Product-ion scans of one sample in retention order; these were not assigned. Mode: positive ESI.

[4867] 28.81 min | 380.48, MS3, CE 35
strong (>30%): 348.498 369.147 341.273 324.376
medium (5-30%): 226.209 333.295 353.259 261.167 232.157 297.342
weak (<5%): 157.874

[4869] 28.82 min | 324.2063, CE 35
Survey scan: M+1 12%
strong (>30%): 268.168
weak (<5%): 212.103 306.186

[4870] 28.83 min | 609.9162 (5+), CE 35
strong (>30%): 678.340
medium (5-30%): 1998.261 706.797 1948.112 852.397 1923.550 673.767 1999.278 706.187 338.247 871.497 1981.488
weak (<5%): 1985.376 599.263 593.040 592.244 842.740 597.718

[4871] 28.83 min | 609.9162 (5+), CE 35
strong (>30%): 678.302
medium (5-30%): 706.515 1979.478 1947.496 852.263 1989.962 723.742 338.197 1960.196 596.883 1897.790 858.043 673.782 702.116 1992.459 1028.641 903.896 225.135

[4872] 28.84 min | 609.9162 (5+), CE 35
strong (>30%): 678.259 706.587
medium (5-30%): 1978.920 1927.767 1973.304 701.959 1992.310 852.129 338.157 728.395 673.849 1970.613 561.717 679.035 1984.200 852.848 846.557 1997.503

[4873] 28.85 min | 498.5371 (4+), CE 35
strong (>30%): 620.729 1887.918 582.880
medium (5-30%): 1978.366 583.557 1981.165 621.577 1983.202 465.642 550.132 482.690 1963.183 481.620 1979.812 485.501
weak (<5%): 462.469 437.442 569.020

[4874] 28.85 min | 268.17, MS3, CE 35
strong (>30%): 212.157
medium (5-30%): 252.166

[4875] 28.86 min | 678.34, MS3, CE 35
strong (>30%): 497.801 664.850 535.643 561.555 654.476 644.472 642.947
medium (5-30%): 394.198 429.971

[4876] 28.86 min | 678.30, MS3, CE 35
strong (>30%): 540.182 553.042
medium (5-30%): 275.044

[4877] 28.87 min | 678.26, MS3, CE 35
strong (>30%): 663.285 639.581 562.153 643.951 598.577 652.420 552.840 632.245 497.401 609.633 665.039 668.531 319.053 553.745 293.445
medium (5-30%): 259.321 410.490 531.530

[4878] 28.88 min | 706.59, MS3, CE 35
strong (>30%): 678.318
medium (5-30%): 679.273 695.417 697.386 653.812 425.397 614.766 674.489
weak (<5%): 660.481 293.015 412.316 510.986 588.272 353.305 403.049 607.305

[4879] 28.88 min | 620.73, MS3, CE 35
strong (>30%): 587.853 611.325 608.826
medium (5-30%): 563.866 609.671 583.157 501.512 588.630 605.183 550.057 563.136 576.991 355.366 539.553 573.535 614.769 226.106 235.399

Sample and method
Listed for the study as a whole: food metagenome, blank sample
Acquired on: LTQ-FT (Thermo Fisher Scientific)
Sample: organism: food metagenome; food: Bread
Project: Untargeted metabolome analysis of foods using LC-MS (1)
